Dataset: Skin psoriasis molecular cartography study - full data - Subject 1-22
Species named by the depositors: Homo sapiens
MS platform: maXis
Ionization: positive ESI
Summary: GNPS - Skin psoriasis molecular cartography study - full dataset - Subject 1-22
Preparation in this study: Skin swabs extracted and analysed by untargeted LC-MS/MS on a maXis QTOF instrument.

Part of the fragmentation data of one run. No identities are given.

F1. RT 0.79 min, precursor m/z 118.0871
118.0850 999
101.0584 150

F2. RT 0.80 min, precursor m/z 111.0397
108.5382 128
102.3555 43
99.5314 963
99.5089 418
99.0119 886
98.5110 999
96.0090 347
90.5264 376
88.0357 425
81.5206 425

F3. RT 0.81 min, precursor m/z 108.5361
105.2416 96
100.0517 135
98.5119 999
96.0090 241
90.1353 103
87.0043 287

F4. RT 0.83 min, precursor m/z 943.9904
943.9909 999
835.1105 195
758.0471 226
646.7253 182
616.9454 248
586.8990 195
536.9088 265
430.8376 204
404.7659 213
396.1137 187
311.1177 235
206.8638 235
167.0914 248
144.0666 256

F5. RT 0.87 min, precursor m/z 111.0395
111.0420 345
100.0278 460
99.9265 323
99.0134 999
97.0285 439
90.0051 424
87.0072 747

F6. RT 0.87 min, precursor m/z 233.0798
233.0801 999
229.9537 184
219.0321 87
217.1327 247
217.1051 262
199.0925 155
181.0874 233
179.0706 184
117.0582 238
97.0305 29

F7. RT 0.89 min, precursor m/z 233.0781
233.0794 999
218.1034 198
217.1415 299
217.1104 470
207.0611 235
205.0635 59
179.1158 208
173.0775 294
108.9570 256
95.0492 246

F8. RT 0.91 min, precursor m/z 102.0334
97.0285 538
91.0265 414
89.0177 266
88.1066 136
88.0231 999
79.0182 349

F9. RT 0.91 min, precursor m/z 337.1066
337.1017 999
335.1091 340
317.0754 511
316.9657 363
293.0833 266
289.2535 326
283.1228 281
277.1669 44
248.8482 289
234.2087 67
234.0566 185
197.0780 474
123.0808 163

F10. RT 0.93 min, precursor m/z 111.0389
102.8892 160
99.0155 604
96.0110 554
87.0035 999

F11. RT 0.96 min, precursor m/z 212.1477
208.2155 275
195.1209 374
177.0835 321
176.9698 304
176.1008 263
175.9584 280
167.0682 391
150.0668 263
149.0581 999
141.1277 304
125.0648 345
107.0480 450
105.0378 444
97.0285 257

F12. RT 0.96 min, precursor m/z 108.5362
98.9748 538
96.0051 922
89.9806 307
76.9973 999

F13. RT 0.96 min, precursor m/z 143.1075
143.1105 592
132.9509 398
126.1029 416
125.0932 999
115.0728 361
107.0912 416
96.0889 407
85.0894 268
84.9629 453

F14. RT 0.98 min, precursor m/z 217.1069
207.0868 900
200.1007 464
192.9444 535
184.1067 886
183.0992 731
183.0481 985
182.1241 760
173.0801 591
159.1174 760
155.0685 900
136.9321 999
135.0774 506
121.0623 915
111.0420 577

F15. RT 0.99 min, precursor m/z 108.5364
97.8566 272
90.9506 999
89.9599 563
87.0091 272

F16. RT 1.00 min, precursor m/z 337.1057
337.1074 999
335.2146 343
335.0071 233
293.0458 292
291.8763 248
258.8405 306
249.0395 314
245.9527 284
236.0896 44
230.8620 168
223.0902 314
209.0712 314
192.1196 350
133.1023 350

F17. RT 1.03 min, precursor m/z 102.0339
97.0285 807
88.0208 999
79.0164 819

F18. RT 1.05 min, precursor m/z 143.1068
143.1091 999
127.0356 380
125.0950 388
113.0601 365
91.0265 425
84.9630 515

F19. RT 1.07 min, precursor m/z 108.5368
98.5105 999
98.0180 322
97.5128 816
96.0129 436
89.5060 386
87.0061 619

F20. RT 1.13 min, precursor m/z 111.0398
111.0405 851
99.1015 173
99.0144 579
90.9639 555
88.0226 999
87.0030 456

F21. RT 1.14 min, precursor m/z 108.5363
100.2944 195
98.5106 999
97.5108 272
90.9468 284
89.5079 337
89.2992 301
89.0139 325

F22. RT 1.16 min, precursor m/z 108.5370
98.5145 999
97.1303 118
91.8971 291
87.0027 354

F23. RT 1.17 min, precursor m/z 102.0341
100.0377 541
97.0270 549
88.0239 999
79.0694 244
79.0464 160

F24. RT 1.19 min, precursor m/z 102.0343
100.1152 129
97.0265 467
91.0283 516
90.9278 346
88.0239 999

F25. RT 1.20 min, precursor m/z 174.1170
158.0052 367
156.1049 559
155.0733 999
139.1110 358
139.0805 687
133.9222 376
125.0003 367
114.0896 339
113.9622 449

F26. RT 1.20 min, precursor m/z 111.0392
100.0337 356
98.0278 330
96.0148 346
92.0783 86
87.0023 999

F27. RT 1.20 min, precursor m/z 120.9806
103.0485 524
102.9690 999
97.0284 889
84.9578 597

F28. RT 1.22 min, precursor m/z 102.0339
97.0343 621
88.0269 999
85.0288 533
79.0150 755

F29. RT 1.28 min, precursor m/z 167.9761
156.0726 689
151.0912 362
149.9693 319
123.0806 422
121.1125 456
105.9626 999
105.0682 525
89.0607 396

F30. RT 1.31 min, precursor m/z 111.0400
108.5175 373
107.5217 506
99.5314 478
99.0144 380
98.5106 999
96.4224 120
96.3268 401
95.8065 113
91.0283 570
90.5264 774
88.0226 401

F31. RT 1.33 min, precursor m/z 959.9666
959.9639 999
919.9512 354
903.9047 348
813.7800 273
793.9518 397
767.4905 248
755.9468 248
748.4936 254
549.0452 223
531.8446 230
525.1085 248
449.0499 230
239.0464 254
223.0992 316

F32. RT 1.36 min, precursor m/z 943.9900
943.9904 999
865.7715 126
854.1066 189
838.7800 173
783.0110 136
684.8387 169
633.3127 282
608.8939 156
594.9598 106
549.8748 139
437.7729 106
420.7917 136
283.1429 166
281.1294 202

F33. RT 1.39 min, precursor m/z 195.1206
195.1184 492
179.0679 577
173.9862 647
162.0269 802
147.9841 760
136.0718 985
129.9765 802
109.0982 591
97.0657 999
89.0627 169
88.9520 408

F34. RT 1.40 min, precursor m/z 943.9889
943.9891 999
880.8277 107
808.7855 131
798.7366 159
794.9824 285
709.0098 145
661.8016 28
523.0193 112
507.6759 271
495.9861 112
470.7177 140
440.8727 238
382.9973 196
251.9687 61

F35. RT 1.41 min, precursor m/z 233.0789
218.1062 456
217.1052 999
197.0137 434
173.1088 384
172.9388 463
151.0816 348
127.0378 413
111.0482 261

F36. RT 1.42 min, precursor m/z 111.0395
99.1133 247
99.0115 633
96.0070 722
88.0213 761
87.0077 999
78.0018 583

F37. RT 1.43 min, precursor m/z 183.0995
183.1008 862
177.9811 161
165.0951 277
159.9697 999
156.1373 164
155.0650 193
143.9926 146
143.9187 152
142.9592 143
141.9577 268
131.9717 137
125.0626 155
97.9742 161
90.0617 134

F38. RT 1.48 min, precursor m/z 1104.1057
1059.9515 179
945.0092 166
890.0023 174
859.8672 221
834.0132 170
769.9318 162
705.6947 200
662.6763 255
648.1009 191
544.8560 162
385.9792 200
184.1066 213
183.1261 191
183.1006 999

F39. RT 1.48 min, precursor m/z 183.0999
183.1027 999
177.9929 137
166.1188 139
159.9691 677
155.0635 113
142.0953 115
141.9598 233
138.0439 158
137.0972 139
125.9913 117
113.9620 256
97.9698 124
97.0696 160
80.9472 109

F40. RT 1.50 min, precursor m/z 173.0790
173.0815 999
157.0902 470
156.9631 256
156.0802 324
149.9402 290
147.0502 512
137.0577 359
127.0826 427
127.0401 393
114.0939 623
107.0522 299
95.0860 529

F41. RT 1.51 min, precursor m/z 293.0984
293.1015 999
276.9882 330
253.1093 315
249.1462 315
235.0430 361
220.0630 384
211.0939 338
211.0275 377
160.0633 446
155.1156 484
142.9854 423
132.0631 423
115.1069 300
86.0604 292

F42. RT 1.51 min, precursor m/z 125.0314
125.0315 999
108.0727 462
107.9550 487
107.0871 297
97.0422 520
83.0588 272

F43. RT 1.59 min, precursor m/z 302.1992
302.1993 999
283.1906 544
278.8773 384
267.1548 482
257.0271 482
255.0327 384
241.1534 392
234.0657 464
172.0616 580
164.9832 294
137.0647 580
123.1205 482
121.0645 580
102.0983 660

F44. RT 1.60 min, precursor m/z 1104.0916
1001.5339 275
974.9061 254
968.4243 238
951.1492 270
943.9885 264
854.9490 201
652.7352 238
617.4591 222
229.9296 254
185.1210 386
184.1013 264
183.1342 280
183.0988 999
181.0820 254

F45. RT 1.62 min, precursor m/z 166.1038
149.0924 999
148.9778 666
138.9868 633
131.0711 683
124.0553 350
120.9748 965
105.0296 949
97.0304 350
96.9600 999

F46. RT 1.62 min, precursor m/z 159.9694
159.9673 999
143.1077 364
142.0977 378
141.9592 507
139.0384 400
139.0126 442
130.9665 357
128.9314 421
113.9814 400
112.9522 364
99.0916 507
98.9788 514
97.0677 364
95.0879 478

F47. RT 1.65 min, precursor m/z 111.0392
111.0399 971
96.0070 999
88.0223 844
79.0164 957

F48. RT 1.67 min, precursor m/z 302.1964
302.1949 999
300.0910 199
284.1806 120
283.1728 251
258.0830 330
250.9284 209
219.0643 157
210.1129 235
184.1686 225
164.0753 282
156.1099 146
144.1047 314
137.0614 591
102.0903 282

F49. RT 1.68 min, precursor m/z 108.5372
107.0213 618
96.0102 999
90.9468 356
89.9636 406
86.0087 322

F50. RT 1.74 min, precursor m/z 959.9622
959.9741 999
955.0457 365
914.0210 348
825.9550 382
747.1775 374
652.7855 304
590.9462 391
579.9458 487
572.7203 243
568.0248 374
478.9872 243
395.3621 269
384.9488 374
329.0806 460

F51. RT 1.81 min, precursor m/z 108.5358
106.5221 260
98.7830 82
98.5126 999
96.0109 336
89.5060 327

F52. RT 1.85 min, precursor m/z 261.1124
225.1466 547
217.0681 796
208.1351 595
197.1197 535
185.0924 690
182.0194 642
169.0835 654
165.0954 678
161.0641 749
132.1087 547
121.0994 654
109.0690 999
107.0850 642
88.9520 809

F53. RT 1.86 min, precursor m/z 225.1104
209.1487 475
207.0610 865
203.0613 877
201.1086 646
184.9789 353
179.9814 475
177.9814 463
159.9610 524
145.0968 658
141.9603 670
135.0796 792
131.9739 633
123.0476 999

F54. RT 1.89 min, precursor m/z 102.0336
97.0285 199
88.0236 999

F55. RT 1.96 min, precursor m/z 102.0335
97.0297 655
95.9428 205
88.0222 999
79.0193 524

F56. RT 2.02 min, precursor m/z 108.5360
98.5123 999
97.5147 590

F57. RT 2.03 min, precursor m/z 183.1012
183.1032 999
165.0943 471
165.0546 302
162.0420 242
162.0091 226
159.9658 346
141.9626 342
137.0915 222
136.9530 222
125.0652 266
113.9601 342
99.0441 242
97.9681 379
97.0657 278

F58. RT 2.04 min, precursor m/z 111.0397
100.0318 464
96.0109 545
87.0035 999

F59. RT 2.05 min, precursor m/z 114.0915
114.0930 999
101.9777 29
97.0970 68
97.0637 81
96.0791 94
91.0036 160
83.0117 136
81.0491 97

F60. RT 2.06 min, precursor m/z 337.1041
337.1039 999
275.9931 190
273.0616 471
235.0490 324
215.0898 401
189.1606 295
182.1294 260
180.9187 338
177.0570 485
163.0000 401
161.0919 380
150.0108 422
143.8805 338
142.0218 281

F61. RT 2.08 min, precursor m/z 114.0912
114.0916 999
97.0677 161

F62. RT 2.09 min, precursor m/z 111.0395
99.0698 363
99.0130 999
87.0072 847

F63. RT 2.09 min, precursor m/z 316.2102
316.2103 999
263.0956 234
227.0927 238
216.1221 514
208.7752 284
176.0889 364
163.0762 293
158.1184 276
151.0694 234
149.0919 351
149.0598 318
144.0642 272
129.0105 251
105.0337 226

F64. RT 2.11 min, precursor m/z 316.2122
316.2133 999
264.1576 193
239.1140 220
221.1319 207
216.1213 284
177.0915 217
176.0904 196
163.0711 298
159.0648 362
149.0596 545
136.0889 240
123.1166 217
116.0687 257
115.0344 227

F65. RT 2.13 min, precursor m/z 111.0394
108.5392 736
104.4660 303
99.5300 606
99.0164 418
98.5122 999
90.5248 358

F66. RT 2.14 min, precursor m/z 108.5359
98.5125 999
90.9449 412

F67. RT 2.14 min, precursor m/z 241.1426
241.1457 565
233.0843 605
225.1139 999
223.1377 525
222.0818 686
210.0352 555
207.1379 636
199.0531 596
197.1337 605
181.0900 555
177.1312 696
165.0930 545
113.0558 555
109.0732 605

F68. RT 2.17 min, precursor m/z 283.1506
283.1531 999
252.1363 383
249.1527 331
219.0617 325
185.1089 436
183.0994 343
182.9703 331
181.0500 366
167.1095 320
137.0555 302
132.0883 308
128.0775 372
114.0685 389
107.0811 360

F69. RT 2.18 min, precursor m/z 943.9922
943.9886 999
719.2211 291
693.1254 366
637.6530 441
570.9528 266
554.0131 425
501.2203 375
501.1617 566
483.1565 333
469.2186 333
460.1253 483
441.1446 408
323.1434 400
291.0959 375

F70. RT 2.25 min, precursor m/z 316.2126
316.2130 851
299.1415 429
272.1559 488
261.0778 533
239.0802 533
209.0762 562
181.0820 488
171.0956 414
170.8356 459
150.0669 888
149.0584 999
115.0420 437
111.0776 511
93.0691 614

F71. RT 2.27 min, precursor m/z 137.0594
137.0577 999
109.0297 181
95.0453 248

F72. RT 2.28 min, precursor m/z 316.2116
316.2141 999
283.1523 248
263.0849 265
234.1784 231
215.1104 201
200.1317 261
194.0564 201
149.0630 319
133.0510 255
123.1193 215
114.0940 211
105.0338 228
102.0932 587
95.0512 255

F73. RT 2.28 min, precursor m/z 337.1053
335.1274 272
322.2077 326
318.2164 279
314.0597 313
309.0804 489
277.1108 326
245.0963 367
240.1327 360
235.0431 272
218.1534 435
155.1033 421
149.0216 306
137.0588 999
125.0960 279

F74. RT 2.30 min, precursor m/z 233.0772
233.0752 999
217.1473 428
217.1096 646
217.0419 265
216.0297 333
210.9813 421
198.1147 313
197.1170 442
179.1051 265
173.0803 340
172.8892 476
155.0685 360
125.1004 428
123.1249 353

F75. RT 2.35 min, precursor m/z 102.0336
88.0226 999
81.0706 542
79.0147 525

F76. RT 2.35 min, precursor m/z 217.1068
217.1042 999
213.0858 448
201.1510 370
200.1569 298
198.1175 305
181.1274 292
174.0806 396
173.0791 629
165.0915 448
164.0601 324
156.1174 376
155.0660 272
120.0821 279
98.0337 363

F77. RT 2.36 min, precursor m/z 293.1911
293.1897 999
276.0394 147
275.1978 142
254.0906 180
228.1222 150
202.1089 522
193.1403 240
160.0742 145
146.0762 152
145.0466 140
140.0764 140
103.0950 150
102.0904 267
95.0511 207

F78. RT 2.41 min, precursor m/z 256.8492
256.8521 999
241.1379 484
239.1522 492
207.0468 561
194.1502 484
193.1365 553
181.0870 484
176.1245 407
175.0945 430
173.1212 507
153.0870 407
145.0968 415
131.0029 500
102.0923 561

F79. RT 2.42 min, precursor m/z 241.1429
241.1390 999
223.1270 306
218.9791 262
199.0924 226
197.1617 262
197.1198 246
173.0723 270
171.1450 226
171.1242 250
167.0708 294
149.0947 278
125.0648 234
123.1205 242
95.0821 262

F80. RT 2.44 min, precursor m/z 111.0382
100.0119 540
99.0243 576
99.0109 522
97.0266 333
94.0575 693
88.0250 603
87.0072 999

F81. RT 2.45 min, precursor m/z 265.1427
263.0925 904
249.1211 888
247.8551 856
234.1539 634
231.1136 777
225.1467 951
217.0858 809
211.1315 713
191.1097 999
183.1310 888
167.0734 904
159.0823 634
158.0134 999
149.0968 872

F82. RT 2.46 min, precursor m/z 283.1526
283.1493 999
271.1075 253
268.0231 225
267.1210 243
265.1894 222
265.1420 331
262.0553 215
241.0299 204
190.0888 204
185.1440 334
182.1107 200
176.0428 243
143.1019 190
105.0684 232

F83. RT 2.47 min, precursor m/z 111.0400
99.0161 999
98.9650 147
87.0128 529

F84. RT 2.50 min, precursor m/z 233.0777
233.0759 670
231.0885 302
223.0753 379
217.1105 999
214.1462 236
214.0706 252
184.1336 280
173.0853 291
156.0677 379
155.0674 258
151.0694 313
123.0763 274
111.0461 346
109.0649 351

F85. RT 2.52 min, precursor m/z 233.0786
233.0808 599
231.0916 264
217.1439 603
217.1056 999
205.1062 304
204.1586 731
201.2300 295
199.1345 238
181.1194 255
174.0780 242
161.0314 242
159.9963 339
155.0676 317
111.0462 286

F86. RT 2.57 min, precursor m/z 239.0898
239.0897 999
223.1330 348
221.1466 315
203.1011 500
175.0734 361
167.1067 289
153.0919 368
147.1201 440
132.0927 296
113.0579 289
112.9902 315
105.0337 453
95.0549 493
85.0985 408

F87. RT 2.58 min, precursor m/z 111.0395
102.0380 442
99.0125 999
98.8720 389
98.0258 595
97.0266 519
96.0089 519
88.0226 618
87.0017 336
83.0824 259

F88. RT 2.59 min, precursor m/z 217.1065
200.0669 723
199.1317 696
198.0307 670
192.9499 644
188.1232 723
186.0946 999
185.9346 986
183.1013 802
173.8001 631
173.0823 828
156.1050 644
123.0852 683
119.0822 683
107.0871 959

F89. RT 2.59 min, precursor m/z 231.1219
214.1463 493
214.1201 745
213.1093 919
210.0641 999
197.1198 413
195.1042 493
186.1597 612
175.0972 426
169.0500 652
151.0771 719
141.0900 799
139.0712 879
121.0992 666
111.0797 786

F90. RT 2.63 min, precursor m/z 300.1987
300.1978 999
273.0750 164
270.0513 168
269.1015 148
259.0326 200
225.1079 150
216.1249 432
202.1048 257
195.0988 244
193.1363 319
177.0096 164
161.1072 168
146.0612 221
101.1344 205

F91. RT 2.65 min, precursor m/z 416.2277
416.2285 999
414.6850 88
414.2294 74
300.1671 80
223.1349 70
217.1248 132
216.1257 349
191.1071 70
176.9461 69
176.0878 89
148.0718 69
123.0478 74
115.0430 77
89.0628 79
